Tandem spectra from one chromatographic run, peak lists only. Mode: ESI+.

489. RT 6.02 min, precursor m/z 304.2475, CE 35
#, 质荷比, 相对强度
1, 263.001, 1.00
2, 287.013, 0.76
3, 286.228, 0.39
4, 263.902, 0.34
5, 280.903, 0.32
6, 259.029, 0.21
7, 203.154, 0.20
8, 258.100, 0.19
9, 199.041, 0.06
10, 241.047, 0.05

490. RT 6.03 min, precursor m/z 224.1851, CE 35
#, 质荷比, 相对强度
1, 182.839, 1.00
2, 207.088, 0.71
3, 208.044, 0.07
4, 177.889, 0.06
5, 205.991, 0.06
6, 200.801, 0.05

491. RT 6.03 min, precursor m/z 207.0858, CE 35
#, 质荷比, 相对强度
1, 150.936, 1.00
2, 189.054, 0.55
3, 133.030, 0.54
4, 145.026, 0.40
5, 89.010, 0.20
6, 128.972, 0.13
7, 146.958, 0.10
8, 176.160, 0.04
9, 160.966, 0.04

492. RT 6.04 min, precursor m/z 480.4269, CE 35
#, 质荷比, 相对强度
1, 438.860, 1.00
2, 471.321, 0.46
3, 238.089, 0.30
4, 460.377, 0.30
5, 292.785, 0.24
6, 272.051, 0.17
7, 400.884, 0.14

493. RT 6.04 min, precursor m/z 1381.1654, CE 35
#, 质荷比, 相对强度
1, 1345.792, 1.00

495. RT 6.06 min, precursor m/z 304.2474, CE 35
#, 质荷比, 相对强度
1, 262.881, 1.00
2, 286.774, 0.89
3, 258.843, 0.24
4, 280.749, 0.23
5, 263.934, 0.22
6, 285.887, 0.17
7, 257.929, 0.13
8, 203.150, 0.08
9, 218.983, 0.07
10, 243.886, 0.05
11, 223.045, 0.05
12, 169.819, 0.04
13, 268.985, 0.04

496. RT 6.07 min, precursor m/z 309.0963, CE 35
#, 质荷比, 相对强度
1, 126.944, 1.00
2, 290.858, 0.29
3, 165.035, 0.24
4, 231.025, 0.20
5, 243.094, 0.20
6, 147.006, 0.18
7, 196.879, 0.17
8, 199.136, 0.12
9, 255.096, 0.12
10, 227.096, 0.09
11, 267.988, 0.09
12, 273.037, 0.09
13, 216.996, 0.09
14, 209.071, 0.08
15, 144.969, 0.08
16, 203.035, 0.08
17, 245.063, 0.06
18, 280.935, 0.05

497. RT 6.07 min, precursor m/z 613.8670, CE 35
#, 质荷比, 相对强度
1, 550.949, 1.00
2, 572.325, 0.87
3, 409.357, 0.74
4, 595.482, 0.59
5, 533.777, 0.48
6, 446.141, 0.35
7, 450.496, 0.33
8, 557.445, 0.33

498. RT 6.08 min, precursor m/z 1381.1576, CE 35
#, 质荷比, 相对强度
1, 1280.378, 1.00

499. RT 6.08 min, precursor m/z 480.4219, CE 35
#, 质荷比, 相对强度
1, 461.889, 1.00
2, 379.857, 0.62
3, 448.676, 0.41
4, 420.759, 0.28
5, 406.770, 0.28
6, 422.080, 0.20
7, 422.884, 0.20
8, 435.811, 0.18
9, 462.857, 0.17

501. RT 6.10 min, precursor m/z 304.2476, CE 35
#, 质荷比, 相对强度
1, 262.790, 1.00
2, 286.733, 0.88
3, 258.765, 0.20
4, 280.862, 0.17
5, 263.850, 0.16
6, 286.051, 0.13
7, 199.128, 0.09
8, 261.927, 0.05
9, 192.983, 0.05
10, 269.149, 0.05
11, 290.334, 0.05

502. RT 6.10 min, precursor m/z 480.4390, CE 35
#, 质荷比, 相对强度
1, 439.926, 1.00
2, 463.063, 0.44
3, 461.909, 0.21
4, 248.802, 0.18
5, 423.399, 0.18
6, 435.144, 0.17
7, 467.964, 0.16
8, 399.989, 0.10
9, 451.860, 0.10
10, 268.087, 0.10
11, 465.132, 0.10
12, 451.160, 0.08
13, 391.233, 0.07
14, 422.323, 0.07
15, 436.982, 0.06

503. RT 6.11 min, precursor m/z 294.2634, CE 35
#, 质荷比, 相对强度
1, 248.950, 1.00
2, 253.004, 0.05

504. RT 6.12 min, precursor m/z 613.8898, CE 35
#, 质荷比, 相对强度
1, 604.677, 1.00
2, 371.936, 0.49
3, 568.324, 0.44
4, 468.677, 0.41
5, 355.040, 0.35
6, 557.368, 0.34
7, 270.110, 0.34
8, 506.973, 0.30
9, 357.138, 0.26
10, 268.075, 0.21

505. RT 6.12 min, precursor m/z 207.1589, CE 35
#, 质荷比, 相对强度
1, 151.004, 1.00
2, 133.067, 0.55
3, 189.075, 0.52
4, 145.059, 0.32
5, 88.967, 0.22
6, 128.953, 0.09
7, 146.947, 0.08

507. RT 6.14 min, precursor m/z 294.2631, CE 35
#, 质荷比, 相对强度
1, 249.064, 1.00
2, 252.913, 0.05
3, 276.061, 0.05

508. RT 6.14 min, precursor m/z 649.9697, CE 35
#, 质荷比, 相对强度
1, 604.015, 1.00
2, 605.737, 0.63
3, 446.927, 0.52

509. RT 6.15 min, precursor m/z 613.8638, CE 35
#, 质荷比, 相对强度
1, 357.053, 1.00
2, 570.669, 0.77
3, 585.848, 0.68
4, 536.270, 0.59
5, 554.903, 0.54
6, 358.224, 0.45
7, 496.694, 0.44
8, 515.350, 0.33
9, 283.136, 0.26

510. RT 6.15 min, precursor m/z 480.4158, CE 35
#, 质荷比, 相对强度
1, 449.726, 1.00
2, 478.360, 0.57
3, 420.109, 0.54
4, 462.917, 0.52
5, 421.005, 0.40
6, 305.919, 0.29
7, 433.397, 0.18
8, 440.006, 0.16
9, 385.363, 0.16
10, 464.305, 0.15
11, 401.238, 0.13

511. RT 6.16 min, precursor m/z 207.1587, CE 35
#, 质荷比, 相对强度
1, 150.987, 1.00
2, 132.985, 0.52
3, 189.047, 0.43
4, 144.954, 0.27
5, 88.999, 0.20
6, 129.018, 0.10
7, 147.074, 0.08
8, 161.002, 0.04

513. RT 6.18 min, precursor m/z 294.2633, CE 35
#, 质荷比, 相对强度
1, 249.023, 1.00
2, 252.996, 0.04
3, 276.035, 0.04

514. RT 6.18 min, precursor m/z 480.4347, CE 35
#, 质荷比, 相对强度
1, 462.206, 1.00
2, 438.705, 0.27
3, 435.050, 0.26
4, 317.981, 0.26
5, 395.102, 0.25
6, 461.546, 0.25
7, 366.335, 0.25
8, 262.986, 0.19
9, 391.770, 0.18
10, 420.810, 0.10
11, 149.134, 0.09
12, 356.013, 0.09
13, 450.689, 0.08
14, 406.763, 0.06

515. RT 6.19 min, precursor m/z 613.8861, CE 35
#, 质荷比, 相对强度
1, 567.825, 1.00
2, 357.186, 0.87
3, 359.110, 0.81
4, 436.200, 0.74
5, 421.002, 0.66
6, 545.173, 0.59
7, 596.053, 0.40

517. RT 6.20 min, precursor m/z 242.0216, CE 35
#, 质荷比, 相对强度
1, 224.144, 1.00
2, 223.017, 0.91
3, 195.947, 0.43
4, 181.795, 0.36
5, 205.102, 0.33
6, 221.997, 0.24
7, 197.087, 0.19
8, 149.115, 0.17
9, 81.003, 0.16
10, 123.133, 0.15
11, 109.012, 0.15
12, 125.136, 0.15
13, 224.818, 0.11
14, 127.104, 0.11
15, 214.024, 0.11
16, 167.990, 0.10
17, 205.992, 0.09
18, 122.089, 0.09

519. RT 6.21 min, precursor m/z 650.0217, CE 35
#, 质荷比, 相对强度
1, 590.884, 1.00
2, 631.089, 0.97
3, 630.022, 0.95
4, 634.271, 0.95
5, 603.586, 0.56
6, 582.257, 0.40

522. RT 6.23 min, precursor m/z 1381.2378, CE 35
#, 质荷比, 相对强度
1, 1169.030, 1.00

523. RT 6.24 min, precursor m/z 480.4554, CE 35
#, 质荷比, 相对强度
1, 436.234, 1.00
2, 439.989, 0.99
3, 462.824, 0.87
4, 434.267, 0.61
5, 274.993, 0.50
6, 407.281, 0.45
7, 439.059, 0.37
8, 461.945, 0.36
9, 335.876, 0.30
10, 349.853, 0.25
11, 421.104, 0.25

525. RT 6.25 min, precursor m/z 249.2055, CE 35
#, 质荷比, 相对强度
1, 173.109, 1.00
2, 116.964, 0.19
3, 231.054, 0.14
4, 174.851, 0.09
5, 100.869, 0.09
6, 203.054, 0.04

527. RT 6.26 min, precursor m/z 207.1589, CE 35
#, 质荷比, 相对强度
1, 151.010, 1.00
2, 133.039, 0.56
3, 189.067, 0.47
4, 145.078, 0.38
5, 89.005, 0.23
6, 129.086, 0.10
7, 147.019, 0.08
8, 160.927, 0.04

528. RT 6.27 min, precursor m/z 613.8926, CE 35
#, 质荷比, 相对强度
1, 356.243, 1.00
2, 595.491, 0.38
3, 358.235, 0.38
4, 597.484, 0.34
5, 372.654, 0.16
6, 221.164, 0.14
7, 467.085, 0.13
8, 283.301, 0.13
9, 568.700, 0.11

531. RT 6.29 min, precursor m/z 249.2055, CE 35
#, 质荷比, 相对强度
1, 172.946, 1.00
2, 114.892, 0.28
3, 231.151, 0.13
4, 174.912, 0.09
5, 100.971, 0.07
6, 117.038, 0.07

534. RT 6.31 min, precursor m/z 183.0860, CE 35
#, 质荷比, 相对强度
1, 141.869, 1.00
2, 164.974, 0.17
3, 147.025, 0.10

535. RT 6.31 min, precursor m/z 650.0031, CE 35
#, 质荷比, 相对强度
1, 631.602, 1.00
2, 612.041, 0.90
3, 626.038, 0.56
4, 640.756, 0.55
5, 603.687, 0.51
6, 621.165, 0.45
7, 403.763, 0.33
8, 537.435, 0.24

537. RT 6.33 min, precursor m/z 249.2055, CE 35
#, 质荷比, 相对强度
1, 173.002, 1.00
2, 114.913, 0.29
3, 116.975, 0.11
4, 231.000, 0.10
5, 175.003, 0.08
6, 100.970, 0.07

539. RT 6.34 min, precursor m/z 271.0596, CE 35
#, 质荷比, 相对强度
1, 152.904, 1.00
2, 203.053, 0.61
3, 253.067, 0.51
4, 229.104, 0.45
5, 224.908, 0.31
6, 229.983, 0.17
7, 243.222, 0.17
8, 211.262, 0.15
9, 118.920, 0.09
10, 153.934, 0.09
11, 173.055, 0.09
12, 145.086, 0.08
13, 201.156, 0.07
14, 212.133, 0.06
15, 189.020, 0.06
16, 162.968, 0.06
17, 235.242, 0.06
18, 147.108, 0.06

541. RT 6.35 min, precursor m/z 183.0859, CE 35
#, 质荷比, 相对强度
1, 141.875, 1.00
2, 165.002, 0.17
3, 147.026, 0.10

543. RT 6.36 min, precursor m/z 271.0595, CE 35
#, 质荷比, 相对强度
1, 152.956, 1.00
2, 253.106, 0.61
3, 203.048, 0.57
4, 229.108, 0.33
5, 224.938, 0.29
6, 230.021, 0.26
7, 252.059, 0.20
8, 145.122, 0.15
9, 211.165, 0.13
10, 215.013, 0.12
11, 211.969, 0.12
12, 163.058, 0.11
13, 243.090, 0.10
14, 118.956, 0.10
15, 225.952, 0.10
16, 240.959, 0.08
17, 235.076, 0.07
18, 147.040, 0.07

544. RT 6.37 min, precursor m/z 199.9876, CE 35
#, 质荷比, 相对强度
1, 158.865, 1.00

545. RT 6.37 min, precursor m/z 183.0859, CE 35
#, 质荷比, 相对强度
1, 141.877, 1.00
2, 164.939, 0.18
3, 146.944, 0.10

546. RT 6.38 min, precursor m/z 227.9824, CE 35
#, 质荷比, 相对强度
1, 186.978, 1.00

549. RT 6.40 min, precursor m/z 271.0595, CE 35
#, 质荷比, 相对强度
1, 271.060, 1.00
2, 152.928, 0.39
3, 203.118, 0.20
4, 253.133, 0.16
5, 229.023, 0.14
6, 225.004, 0.09
7, 230.048, 0.08
8, 243.144, 0.06
9, 211.953, 0.04
10, 120.982, 0.04
11, 144.905, 0.03
12, 118.933, 0.03
13, 211.144, 0.03
14, 162.896, 0.02
15, 234.986, 0.02
16, 154.120, 0.02
17, 187.154, 0.02
18, 226.124, 0.02

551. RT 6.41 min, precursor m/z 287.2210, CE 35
#, 质荷比, 相对强度
1, 202.985, 1.00
2, 174.837, 0.65
3, 269.052, 0.64
4, 224.937, 0.41
5, 241.049, 0.35
6, 223.011, 0.32
7, 202.100, 0.30
8, 186.958, 0.26
9, 213.118, 0.23
10, 111.090, 0.21
11, 259.056, 0.20
12, 257.126, 0.15
13, 246.001, 0.15
14, 270.037, 0.12
15, 148.822, 0.11
16, 198.105, 0.10
17, 245.246, 0.09
18, 189.185, 0.09

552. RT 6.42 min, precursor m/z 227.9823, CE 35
#, 质荷比, 相对强度
1, 186.846, 1.00

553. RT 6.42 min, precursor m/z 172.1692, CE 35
#, 质荷比, 相对强度
1, 154.112, 1.00
2, 126.009, 0.75
3, 148.828, 0.70
4, 89.047, 0.60
5, 143.903, 0.44
6, 90.098, 0.38
7, 115.996, 0.27
8, 112.013, 0.25
9, 129.030, 0.23
10, 155.188, 0.20
11, 88.092, 0.17
12, 59.915, 0.13
13, 102.036, 0.12
14, 163.023, 0.11
15, 120.918, 0.09
16, 91.871, 0.06
17, 72.880, 0.05
18, 72.069, 0.05

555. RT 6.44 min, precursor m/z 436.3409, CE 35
#, 质荷比, 相对强度
1, 390.903, 1.00

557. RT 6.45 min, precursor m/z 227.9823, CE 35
#, 质荷比, 相对强度
1, 186.844, 1.00
2, 209.187, 0.04

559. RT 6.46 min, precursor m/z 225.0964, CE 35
#, 质荷比, 相对强度
1, 206.985, 1.00
2, 183.946, 0.93
3, 208.141, 0.42
4, 209.130, 0.24
5, 188.997, 0.16
6, 104.995, 0.13
7, 179.169, 0.11
8, 196.948, 0.10
9, 182.991, 0.09
10, 109.067, 0.08
11, 100.056, 0.07
12, 167.129, 0.06
13, 121.080, 0.05
14, 146.928, 0.05
15, 180.989, 0.05
16, 123.086, 0.05
17, 151.110, 0.04
18, 165.205, 0.04

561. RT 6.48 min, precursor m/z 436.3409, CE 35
#, 质荷比, 相对强度
1, 391.016, 1.00

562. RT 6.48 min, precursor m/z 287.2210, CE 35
#, 质荷比, 相对强度
1, 269.022, 1.00
2, 222.988, 0.98
3, 203.064, 0.79
4, 245.878, 0.51
5, 225.035, 0.36
6, 174.984, 0.30
7, 269.952, 0.30
8, 258.991, 0.28
9, 215.270, 0.25
10, 188.995, 0.19
11, 241.004, 0.18
12, 227.234, 0.17
13, 161.060, 0.17
14, 217.217, 0.16
15, 199.048, 0.16
16, 162.992, 0.15
17, 246.876, 0.14
18, 245.115, 0.11

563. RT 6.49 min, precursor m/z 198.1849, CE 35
#, 质荷比, 相对强度
1, 97.024, 1.00
2, 83.012, 0.93
3, 121.050, 0.56
4, 94.984, 0.54
5, 107.013, 0.50
6, 69.012, 0.47
7, 80.911, 0.43
8, 111.024, 0.35
9, 93.033, 0.34
10, 100.035, 0.34
11, 128.116, 0.32
12, 114.051, 0.32
13, 78.998, 0.25
14, 180.112, 0.25
15, 86.030, 0.20
16, 125.119, 0.19
17, 72.012, 0.16
18, 156.966, 0.16

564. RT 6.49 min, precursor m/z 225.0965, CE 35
#, 质荷比, 相对强度
1, 207.009, 1.00
2, 183.942, 0.84
3, 208.229, 0.31
4, 209.094, 0.23
5, 178.950, 0.22
6, 104.927, 0.20
7, 147.104, 0.20
8, 182.841, 0.16
9, 189.047, 0.12
10, 201.770, 0.09
11, 122.931, 0.07
12, 165.007, 0.06
13, 177.068, 0.06
14, 197.109, 0.05
15, 110.967, 0.04
16, 204.036, 0.04

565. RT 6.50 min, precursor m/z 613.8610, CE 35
#, 质荷比, 相对强度
1, 567.885, 1.00
2, 355.033, 0.85
3, 595.601, 0.49
4, 356.406, 0.48
5, 594.962, 0.44
6, 221.280, 0.44
7, 596.868, 0.36
8, 513.488, 0.35
9, 521.320, 0.22

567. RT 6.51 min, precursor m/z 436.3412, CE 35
#, 质荷比, 相对强度
1, 391.006, 1.00

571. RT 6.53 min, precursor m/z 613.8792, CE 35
#, 质荷比, 相对强度
1, 596.649, 1.00
2, 555.305, 0.87
3, 572.272, 0.74
4, 284.945, 0.73
5, 567.506, 0.63
6, 595.720, 0.39
7, 457.423, 0.29
8, 358.248, 0.25
9, 487.269, 0.24
10, 545.575, 0.22
11, 597.581, 0.19
12, 357.251, 0.18

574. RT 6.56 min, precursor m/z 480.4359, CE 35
#, 质荷比, 相对强度
1, 444.498, 1.00
2, 452.335, 0.54
3, 399.873, 0.36
4, 422.704, 0.27
5, 432.343, 0.26

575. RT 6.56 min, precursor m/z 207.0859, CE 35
#, 质荷比, 相对强度
1, 151.041, 1.00
2, 189.036, 0.49
3, 133.057, 0.48
4, 145.079, 0.31
5, 89.004, 0.20
6, 146.828, 0.07
7, 128.989, 0.06

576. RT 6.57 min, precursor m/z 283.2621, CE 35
#, 质荷比, 相对强度
1, 265.158, 1.00
2, 247.255, 0.24
3, 236.974, 0.21
4, 109.039, 0.15
5, 135.096, 0.14
6, 95.018, 0.13
7, 241.233, 0.10
8, 120.973, 0.09
9, 241.908, 0.09
10, 110.978, 0.08
11, 162.976, 0.07
12, 165.120, 0.07
13, 177.051, 0.07
14, 149.116, 0.06
15, 81.047, 0.06
16, 127.126, 0.05
17, 151.165, 0.04
18, 255.087, 0.04

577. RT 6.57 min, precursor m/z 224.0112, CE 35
#, 质荷比, 相对强度
1, 182.963, 1.00
2, 207.116, 0.44
3, 208.012, 0.14
4, 200.816, 0.07
5, 206.077, 0.06
6, 178.046, 0.06
7, 165.026, 0.05

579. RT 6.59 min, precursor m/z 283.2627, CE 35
#, 质荷比, 相对强度
1, 265.208, 1.00
2, 247.224, 0.46
3, 237.049, 0.36
4, 135.113, 0.22
5, 95.012, 0.19
6, 109.085, 0.16
7, 242.084, 0.15
8, 121.019, 0.13
9, 149.043, 0.12
10, 267.017, 0.10
11, 107.036, 0.09
12, 176.961, 0.09
13, 123.012, 0.08
14, 81.032, 0.07
15, 163.149, 0.06
16, 137.120, 0.06
17, 165.069, 0.06
18, 213.238, 0.05

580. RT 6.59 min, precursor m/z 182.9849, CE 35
#, 质荷比, 相对强度
1, 141.859, 1.00
2, 165.045, 0.12
3, 147.073, 0.07

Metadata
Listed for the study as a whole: Petroselinum crispum, blank sample
Acquired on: LTQ-FT (Thermo Fisher Scientific)
Run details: organism: Petroselinum crispum; cultivar: Paramount; treatment: greenhouse grown
Title: LC-MS analysis of parsley
